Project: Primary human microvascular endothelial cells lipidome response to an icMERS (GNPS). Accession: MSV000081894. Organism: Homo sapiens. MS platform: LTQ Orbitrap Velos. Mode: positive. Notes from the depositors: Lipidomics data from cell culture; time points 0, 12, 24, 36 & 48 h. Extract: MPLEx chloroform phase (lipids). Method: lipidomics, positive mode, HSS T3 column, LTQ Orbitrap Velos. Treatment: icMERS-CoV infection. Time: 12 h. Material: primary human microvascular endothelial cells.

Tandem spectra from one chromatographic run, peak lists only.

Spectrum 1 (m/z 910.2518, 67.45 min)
221.0342:4 267.0580:5 268.0714:4 269.0917:7 281.1370:8 282.0295:4 283.0778:8 285.1086:4 327.1358:3 341.0966:12 342.0723:6 343.0883:18 344.1272:5 345.1012:5 355.1239:27 356.0845:19 357.0984:46 358.1483:20 359.1630:11 360.1268:3 429.1332:43 430.1251:38 431.1542:100 432.1494:39 433.1022:34 503.1374:3 505.1822:6 506.1757:4 507.2932:3 768.8893:3 851.9440:4 874.8758:4 875.7717:3 891.9949:12 893.0059:12 893.6582:10

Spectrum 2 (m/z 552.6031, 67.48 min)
272.3221:12 296.3633:43 297.3487:9 300.3599:31 314.3588:100 533.6495:16 534.6633:95 535.6295:79

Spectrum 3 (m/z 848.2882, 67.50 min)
124.9993:5 147.0649:11 149.0443:29 150.0414:3 151.0413:4 167.0553:3 184.0726:100 185.0759:11 207.0312:13 208.0300:2 209.0260:3 221.0833:64 222.0839:15 223.0800:13 225.0420:41 226.0426:10 227.0371:7 239.0941:19 240.0952:5 241.0917:5 281.0496:21 282.0506:7 283.0469:7 285.0063:2 295.1017:12 296.1037:4 297.0995:4 299.0605:15 300.0616:5 301.0578:5 355.0663:4 356.0679:3 357.0674:3 369.1185:2 371.1221:2

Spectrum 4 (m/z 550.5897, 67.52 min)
294.3478:21 532.6533:100 533.6655:48

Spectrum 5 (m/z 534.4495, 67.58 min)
137.1270:6 224.2641:9 238.2699:9 252.0806:9 266.3236:47 282.3158:7 296.3539:11 308.3417:85 338.3971:9 476.5631:8 478.4966:8 498.5823:7 516.5997:100 517.5814:38

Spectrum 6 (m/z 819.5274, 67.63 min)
184.1589:3 321.9745:18 444.8729:4 445.5273:52 463.4688:100 464.0962:2 634.6876:3 801.0345:3 801.9170:7 802.5856:14

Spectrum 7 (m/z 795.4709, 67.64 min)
184.0921:2 339.9997:12 403.4426:41 421.4386:100 654.6358:4 739.6950:5 776.7047:4 777.9275:18 778.5767:17

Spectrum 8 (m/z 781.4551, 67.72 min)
340.0168:16 389.4604:39 407.3793:100 408.1111:4 725.6899:4 762.8970:6 763.9189:22 764.5502:23

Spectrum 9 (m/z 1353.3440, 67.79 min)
280.9890:19 282.0144:7 295.0943:6 325.0941:15 326.9622:15 327.9520:7 341.1097:35 342.0690:19 343.0763:13 355.1524:100 356.1823:32 357.1796:20 371.1238:43 372.1736:25 373.1711:16 429.2202:68 430.2352:30 431.1338:12 445.1235:57 446.1932:21 447.1554:21 503.1866:14 504.2219:18 505.2823:5 519.2661:15 520.1967:9 521.1813:12 658.1818:5 830.9269:24 1024.1492:6 1080.9951:5 1125.7147:7 1318.6414:7 1319.5314:5 1336.3123:20 1337.2222:6

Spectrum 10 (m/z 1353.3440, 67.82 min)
281.1426:17 325.0073:26 326.0952:13 340.9375:81 342.0229:27 355.0690:100 356.0625:55 358.9039:17 359.9452:8 368.2842:10 370.9777:88 372.1303:33 416.1816:6 429.1434:96 430.0913:72 445.0773:88 446.2330:47 503.1583:29 504.0886:7 519.1240:21 520.2430:30 576.8020:8 596.0534:8 620.5138:6 725.8481:10 741.6843:7 816.0574:16 902.6102:9 1046.8693:10 1086.4810:11 1265.1211:11 1301.2416:6 1307.1460:7 1335.2462:29 1335.9418:13 1343.8850:7

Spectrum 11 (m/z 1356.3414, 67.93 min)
281.0964:23 325.2627:32 327.0538:31 340.3308:13 341.0265:43 342.0578:51 343.0082:29 355.1997:100 356.1388:79 357.1518:96 358.1003:23 371.1708:70 372.3721:29 373.2519:47 429.1315:37 430.2795:65 431.1320:27 445.2411:46 446.2863:48 447.2223:21 504.3239:15 505.2488:32 521.2502:46 685.9413:13 744.6109:18 831.9459:30 884.0344:14 949.7525:21 1074.2218:14 1165.5477:15 1190.1047:13 1232.0476:16 1320.4901:15 1338.2350:81 1339.2734:31 1347.1998:19

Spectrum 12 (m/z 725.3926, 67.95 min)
333.3806:24 340.1078:25 351.3729:100 361.3664:6 362.3406:6 364.4062:25 365.2737:18 426.4848:5 451.4777:6 452.4712:6 453.4899:7 454.4877:10 468.5611:6 479.6744:10 480.5637:10 482.4396:11 494.5216:5 507.5134:5 508.5691:9 524.6212:7 539.6531:7 540.6611:7 578.6730:7 608.7747:7 627.6779:7 665.8927:5 666.7070:6 667.7231:8 668.7263:7 669.6531:34 681.7698:5 706.9251:23 707.8259:80 708.5488:54 716.3813:7 717.1682:5

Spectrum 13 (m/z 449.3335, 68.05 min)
103.1004:3 125.1397:3 136.1805:3 137.1237:5 141.1641:92 149.0689:3 150.0982:6 151.1909:5 153.1953:5 179.1901:6 239.2581:4 247.1253:4 253.2733:5 265.2428:3 289.3409:44 290.2654:100 291.2206:99 295.3086:5 307.2752:6 308.2779:31 309.3324:23 336.7951:7 351.8476:3 357.4311:3 371.4068:5 386.2400:3 389.2276:6 391.1686:8 395.3309:5 407.2682:5 413.4774:7 431.5167:62 432.2741:13 433.3183:4 440.8961:3

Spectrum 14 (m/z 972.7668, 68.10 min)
227.1451:5 327.3166:3 353.2961:14 355.3195:15 381.2593:8 383.3268:23 399.3616:10 411.4063:4 415.3351:6 437.4052:16 438.4425:7 439.4158:40 455.2929:3 465.4188:11 467.4202:100 483.4668:22 495.5099:5 511.5652:5 525.4354:4 557.5770:6 579.6609:5 609.6485:22 637.5804:14 653.5711:5 671.5019:8 672.7263:6 770.7316:11 784.6686:3 796.7234:16 798.7542:3 813.9813:5 814.7977:20 830.7189:12 858.7667:6 938.8760:9 955.0900:10

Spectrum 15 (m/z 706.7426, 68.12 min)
95.0850:2 97.1007:2 109.1006:2 123.1159:2 184.0726:100 688.6968:3 706.7469:21

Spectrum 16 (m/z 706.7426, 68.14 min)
184.0311:30 351.3218:2 353.4074:2 395.4756:2 423.3506:2 440.5215:2 451.5516:2 486.5060:2 565.4615:5 576.4906:3 580.5898:5 581.4758:3 595.4611:3 606.9454:2 625.8608:2 643.8809:3 646.8699:7 647.8189:3 648.7908:6 650.7838:3 660.9091:4 661.8634:7 663.7251:3 670.7501:11 671.6342:9 672.8669:3 674.7937:9 688.7833:100 689.8094:74

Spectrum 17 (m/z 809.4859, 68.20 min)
339.9891:17 417.4366:55 435.4559:100 790.8152:3 791.8713:7 792.4993:19

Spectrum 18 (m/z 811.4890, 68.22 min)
184.0968:6 319.3981:2 320.3500:3 321.3607:3 339.9600:18 340.9676:9 342.0352:13 362.3503:2 417.4337:50 418.5074:34 419.4522:37 435.4233:100 436.5078:74 437.4584:84 751.5755:4 792.5891:11 793.7662:38 794.5178:40

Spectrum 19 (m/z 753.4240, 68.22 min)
95.0848:3 97.1005:2 109.1005:3 123.1164:3 340.0031:5 585.4401:13 640.4899:3 641.5028:100 696.5513:6 697.5629:38

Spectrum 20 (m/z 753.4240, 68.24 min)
339.9858:4 361.3672:5 379.3937:18 641.5603:9 695.6846:4 696.6685:22 697.6411:100 734.8502:3 735.7709:7 736.4330:8

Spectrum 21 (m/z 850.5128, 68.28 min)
184.0938:72 467.4564:17 493.3975:11 495.5573:39 507.2939:11 523.5155:16 549.5356:52 551.6315:25 576.5521:19 577.5150:63 579.5767:16 598.3194:12 624.7620:15 625.7352:11 633.7433:24 661.8816:19 665.6674:16 695.8121:11 709.7695:35 757.2655:14 767.7692:12 787.9505:15 790.2630:11 791.6350:45 792.7537:12 794.7515:56 797.7895:13 807.7225:13 814.8315:26 815.8137:79 832.1385:48 832.9138:100 833.8678:67 839.3988:13 841.7819:12 842.4408:20

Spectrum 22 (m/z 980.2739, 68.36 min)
147.0647:24 149.0441:75 150.0428:6 167.0550:10 207.0315:20 221.0832:90 222.0839:24 225.0419:52 226.0419:13 239.0938:26 240.0943:8 266.9978:17 267.9975:7 281.0498:100 282.0502:35 285.0081:28 286.0086:7 295.1001:5 299.0603:65 300.0602:21 326.9649:8 341.0160:82 342.0161:41 344.9746:17 345.9741:5 355.0681:80 356.0692:41 359.0270:53 360.0275:26 400.9817:15 401.9803:6 415.0341:37 416.0352:28 429.0858:15 430.0866:14 474.9995:5

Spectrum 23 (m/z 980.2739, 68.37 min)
147.0649:30 149.0441:87 167.0547:10 207.0314:24 209.0108:6 221.0833:82 223.0629:3 225.0420:64 239.0939:22 265.0179:6 266.9977:26 268.9779:3 281.0499:100 283.0295:5 285.0084:43 299.0604:72 324.9848:13 326.9646:20 341.0161:84 342.9936:3 344.9750:26 355.0684:37 359.0269:53 400.9827:24 415.0351:18 418.9915:6 429.0886:3 460.9518:3 475.0016:3 534.9702:2

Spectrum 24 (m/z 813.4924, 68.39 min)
184.0710:77 208.0838:4 291.0780:4 306.3799:3 337.3241:4 340.0078:6 341.9240:9 343.2216:6 344.1151:3 392.3701:3 418.4794:18 436.4459:62 437.4834:67 439.4452:14 474.5433:9 475.4600:5 488.4950:4 512.4537:4 605.5916:4 627.6827:3 628.5815:15 630.6320:4 659.5372:4 673.0817:4 725.6382:6 751.9095:3 753.8734:4 754.7685:3 755.7799:6 766.6540:4 767.8267:5 769.8479:5 777.8924:4 794.8863:23 795.8090:100 796.7261:34

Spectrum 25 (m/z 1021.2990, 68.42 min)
330.2875:22 473.3283:20 496.5782:24 497.8364:53 498.7526:32 516.5162:17 524.5841:30 525.7662:15 526.7438:20 559.4485:21 560.1966:16 586.5093:30 614.7072:58 623.6672:30 658.7629:20 659.7575:24 770.6843:22 785.8255:18 789.4832:18 879.2371:24 881.8475:18 909.9692:18 911.2020:35 934.0965:29 948.1246:32 961.7485:48 964.1060:16 966.6920:25 979.0068:33 980.0510:22 985.9307:43 1003.9597:100 1004.9733:92 1006.7320:19 1013.6823:31 1014.2952:21

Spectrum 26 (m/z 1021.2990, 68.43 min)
310.3312:16 524.6032:62 525.6857:100 560.5093:12 613.7719:71 614.6993:43 666.8287:14 700.6024:16 706.6439:14 720.6053:13 724.6677:16 729.7282:14 736.5705:13 737.5319:14 742.7888:19 751.9061:22 752.5999:12 754.9914:13 804.1142:19 830.9587:17 836.8856:14 853.4965:23 872.0245:14 881.3372:27 934.5443:12 947.1550:22 948.3657:13 964.1234:28 977.9293:13 988.1191:35 989.3059:14 993.6125:15 1003.2792:90 1004.0134:95 1009.6936:17 1012.8181:26

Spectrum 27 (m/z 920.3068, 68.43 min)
147.0650:14 149.0442:40 167.0547:5 184.0726:17 207.0316:22 209.0109:6 221.0834:100 225.0420:61 239.0940:31 281.0499:39 285.0084:3 295.1016:20 299.0605:25 313.1118:2 341.0155:3 355.0689:11 359.0276:2 369.1200:7 550.5891:2

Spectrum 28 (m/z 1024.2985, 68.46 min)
503.6982:6 593.2918:6 614.6223:6 631.7363:11 667.7518:8 710.6044:11 756.7780:7 836.9335:7 837.9833:6 882.9681:13 908.0418:6 910.9506:7 921.9913:9 924.8400:6 936.1234:14 937.0320:12 938.0310:6 959.9778:7 962.0943:37 963.1944:16 964.0321:10 964.8704:11 966.1097:18 966.9515:18 968.9758:15 978.1077:6 979.1126:11 980.2351:11 988.0493:18 989.2866:9 1006.1393:100 1007.0176:41 1007.9789:16 1012.4460:8 1015.4622:7 1016.0886:22

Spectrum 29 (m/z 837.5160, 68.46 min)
184.0727:73 201.9818:4 261.7348:4 287.1463:5 292.0255:5 340.0072:7 474.3550:4 591.9868:4 593.4583:4 654.6104:13 669.4893:15 687.2319:5 725.5596:100 781.6204:50 819.7560:10

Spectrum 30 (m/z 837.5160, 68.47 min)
184.0966:2 339.9914:3 435.5348:3 445.4476:7 463.4702:8 524.5142:4 651.5262:2 652.5517:21 669.6272:2 696.6395:2 725.5887:9 739.8152:3 777.7328:3 778.7115:12 781.6478:100 819.0992:7 819.8500:28 820.5311:18

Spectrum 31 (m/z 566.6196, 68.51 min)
97.1005:5 111.1164:5 125.1320:3 267.2674:10 272.2933:3 282.3146:28 296.2967:2 296.3289:4 298.3093:8 300.3249:100 310.3466:3 328.3575:4 338.3748:2 352.3562:29 356.3858:4 370.3661:57 518.5603:3 520.5797:8 536.5745:11 548.5646:2 566.6261:86

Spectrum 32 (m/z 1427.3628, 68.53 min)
325.0792:19 325.9223:16 327.0693:14 341.0610:51 342.1331:28 343.0186:9 355.1203:100 355.9751:36 357.0471:15 360.1123:10 371.0860:100 372.1484:20 373.1678:21 429.0229:69 430.1252:45 431.0642:33 445.0737:79 446.1293:39 447.2101:28 503.0954:40 504.1820:25 505.2379:18 519.2583:24 520.2366:10 521.2382:10 577.6410:14 578.7093:9 823.7969:9 851.6930:44 852.6694:12 877.9877:7 879.7147:16 1304.6256:8 1392.9143:7 1410.5438:26 1411.3633:12

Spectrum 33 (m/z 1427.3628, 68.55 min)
325.0573:49 326.3710:13 326.9885:13 340.9896:49 342.0488:15 355.1111:100 356.2158:51 359.0752:13 371.1880:75 372.1195:31 429.0302:97 430.1426:41 445.1672:85 446.1476:69 503.3080:17 504.2151:27 519.2129:32 520.1630:18 575.6477:13 577.8321:24 603.5873:10 630.4227:8 790.7499:8 823.6881:35 824.5946:16 849.6124:19 850.7479:28 851.5497:62 852.6461:31 877.6000:19 878.5354:23 1083.1187:8 1391.3146:14 1400.2615:12 1408.5529:21 1409.7483:28

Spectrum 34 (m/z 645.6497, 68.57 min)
151.1411:3 165.1274:4 239.2238:4 253.2817:3 267.1987:4 281.2917:5 295.2660:7 309.2331:5 323.3306:6 337.3772:10 351.3805:7 365.3913:8 379.3787:11 393.3931:11 403.4541:3 407.4201:10 421.4323:9 435.4357:10 449.4666:9 463.4805:11 477.5159:10 491.4657:9 505.5800:9 519.5078:8 529.5660:5 533.5825:7 543.6065:5 547.6657:6 561.5773:9 575.5812:6 587.6939:5 589.6959:6 599.7968:4 609.7234:10 627.7195:100 628.5804:3

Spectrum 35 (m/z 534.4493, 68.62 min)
266.3272:98 296.3358:47 308.3542:77 504.5840:100 516.5811:54

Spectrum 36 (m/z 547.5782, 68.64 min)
123.0882:11 125.1325:5 137.1608:8 151.1815:24 165.2007:10 179.1556:10 193.1914:14 221.2741:3 225.2611:3 235.2738:5 249.2941:4 253.2834:4 265.3292:7 277.3480:4 281.2960:6 295.3154:6 305.2830:4 309.3688:9 310.3539:5 351.3883:13 361.3901:3 393.4445:14 403.4013:4 407.4720:11 417.3805:3 421.5154:15 435.4669:15 445.5074:6 449.4630:8 474.5596:8 477.5209:13 512.6166:4 518.7209:4 520.7213:6 529.6057:100 530.5626:37

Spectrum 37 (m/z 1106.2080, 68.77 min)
296.3302:7 297.3336:5 535.5990:2 552.6064:50 553.6092:100 554.6123:56 555.6143:6

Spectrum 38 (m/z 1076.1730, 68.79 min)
268.2986:12 296.3297:33 506.5638:6 524.5737:100 534.5974:5 552.6055:98

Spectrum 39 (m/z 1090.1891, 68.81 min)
282.3145:3 296.3301:8 538.5900:98 539.5932:25 552.6056:100 553.6088:27

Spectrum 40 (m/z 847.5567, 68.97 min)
184.0977:5 321.9428:14 361.4218:3 473.5688:57 491.4767:100 591.5963:4 662.7883:9 787.8192:2 828.9145:5 829.9564:11 830.6518:11
